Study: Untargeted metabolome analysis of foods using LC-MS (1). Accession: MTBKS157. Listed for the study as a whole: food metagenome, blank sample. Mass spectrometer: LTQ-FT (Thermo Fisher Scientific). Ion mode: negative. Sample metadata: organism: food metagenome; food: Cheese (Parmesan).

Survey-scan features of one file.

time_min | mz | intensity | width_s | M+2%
42.46 | 1182.659 | 1.1e4 | 10 | -
42.50 | 843.395 | 3.8e4 | 15 | -
42.50 | 521.207 | 1.2e4 | 15 | -
42.50 | 797.492 | 1.1e4 | 13 | -
42.54 | 275.103 | 2.8e4 | 12 | -
42.54 | 898.508 | 1.8e4 | 10 | -
42.54 | 965.049 | 1.7e4 | 10 | -
42.59 | 1043.048 | 5.2e4 | 14 | -
42.59 | 1109.088 | 4.8e4 | 12 | -
42.59 | 690.535 | 2.1e4 | 18 | -
42.59 | 613.810 | 1.9e4 | 18 | -
42.59 | 1066.053 | 1.8e4 | 14 | -
42.59 | 789.172 | 1.6e4 | 25 | -
42.59 | 552.429 | 1.3e4 | 11 | -
42.63 | 812.450 | 5.5e4 | 14 | 8
42.66 | 690.549 | 2.4e4 | 14 | -
42.66 | 613.824 | 2.3e4 | 22 | -
42.66 | 789.187 | 1.8e4 | 16 | -
42.66 | 552.442 | 1.5e4 | 18 | -
42.66 | 294.098 | 1.4e4 | 11 | -
42.66 | 424.958 | 1.3e4 | 8 | -
42.66 | 394.604 | 1.2e4 | 11 | -
42.66 | 1381.049 | 1.2e4 | 32 | -
42.69 | 512.272 | 6.1e4 | 21 | -
42.69 | 1291.671 | 3.7e4 | 13 | -
42.73 | 1218.619 | 5.2e4 | 13 | 25
42.77 | 613.799 | 1.3e4 | 7 | -
42.81 | 932.903 | 2.8e4 | 17 | -
42.81 | 690.560 | 1.6e4 | 24 | -
42.81 | 613.831 | 1.5e4 | 24 | -
42.81 | 1046.514 | 1.4e4 | 11 | -
42.81 | 789.210 | 1.2e4 | 20 | -
42.81 | 1309.641 | 1.1e4 | 11 | -
42.85 | 1412.262 | 5.6e4 | 15 | -
42.85 | 654.317 | 1.5e4 | 11 | -
42.88 | 563.272 | 3.6e4 | 18 | -
42.88 | 978.492 | 1.5e4 | 16 | -
42.92 | 973.507 | 1.8e4 | 13 | -
42.92 | 351.156 | 1.4e4 | 13 | -
42.99 | 755.361 | 6.0e4 | 17 | 9
42.99 | 624.372 | 1.9e4 | 15 | -
42.99 | 613.846 | 1.7e4 | 13 | -
42.99 | 337.140 | 1.3e4 | 26 | -
42.99 | 570.209 | 1.1e4 | 17 | -
43.03 | 1296.700 | 5.6e4 | 15 | 31
43.03 | 869.415 | 5.4e4 | 15 | 9
43.03 | 471.282 | 5.1e4 | 15 | -
43.03 | 1085.588 | 2.1e4 | 13 | -
43.06 | 1115.621 | 6.2e4 | 13 | 16
43.06 | 1056.565 | 4.2e4 | 15 | 32
43.06 | 1315.695 | 1.2e4 | 9 | -
43.10 | 871.952 | 6.0e4 | 15 | -
43.10 | 937.992 | 4.7e4 | 15 | -
43.10 | 365.135 | 2.4e4 | 32 | -
43.10 | 762.349 | 1.9e4 | 13 | -
43.10 | 1010.008 | 1.2e4 | 10 | -
43.13 | 826.924 | 5.1e4 | 12 | -
43.13 | 736.366 | 3.7e4 | 15 | -
43.13 | 881.451 | 2.3e4 | 15 | -
43.13 | 469.230 | 1.9e4 | 19 | -
43.13 | 904.454 | 1.1e4 | 12 | -
43.13 | 899.440 | 1.1e4 | 12 | -
43.16 | 947.491 | 5.7e4 | 15 | -
43.20 | 430.219 | 2.7e4 | 19 | -
43.20 | 613.820 | 2.2e4 | 44 | -
43.20 | 683.340 | 1.2e4 | 14 | -
43.27 | 690.540 | 2.5e4 | 21 | -
43.27 | 789.185 | 1.9e4 | 17 | -
43.27 | 552.430 | 1.6e4 | 20 | -
43.27 | 1370.079 | 1.5e4 | 15 | -
43.27 | 966.444 | 1.4e4 | 21 | -
43.27 | 1338.713 | 1.3e4 | 11 | -
43.27 | 424.949 | 1.3e4 | 11 | -
43.27 | 1339.049 | 1.2e4 | 15 | -
43.27 | 1339.380 | 1.1e4 | 13 | -
43.30 | 613.810 | 2.4e4 | 69 | -
43.34 | 814.929 | 1.8e4 | 13 | -
43.38 | 690.553 | 2.3e4 | 9 | -
43.38 | 1054.539 | 2.2e4 | 13 | -
43.38 | 789.201 | 1.7e4 | 7 | -
43.38 | 880.969 | 1.5e4 | 13 | -
43.38 | 552.447 | 1.2e4 | 11 | -
43.42 | 503.287 | 3.8e4 | 15 | -
43.42 | 583.273 | 2.4e4 | 18 | -
43.49 | 956.450 | 4.2e4 | 20 | 18
43.49 | 861.417 | 3.9e4 | 15 | -
43.52 | 774.912 | 2.4e4 | 11 | -
43.52 | 376.224 | 2.1e4 | 17 | -
43.52 | 496.314 | 1.9e4 | 13 | -
43.52 | 1223.160 | 1.3e4 | 9 | -
43.52 | 1134.655 | 1.3e4 | 13 | -
43.56 | 895.502 | 4.0e4 | 11 | -
43.56 | 203.111 | 2.5e4 | 11 | -
43.56 | 770.408 | 2.3e4 | 28 | -
43.56 | 961.540 | 1.9e4 | 11 | -
43.56 | 876.469 | 1.5e4 | 11 | -
43.60 | 997.060 | 4.3e4 | 13 | -
43.60 | 1079.585 | 3.3e4 | 11 | -
43.60 | 1092.065 | 2.5e4 | 9 | -
43.60 | 1092.567 | 1.5e4 | 13 | -
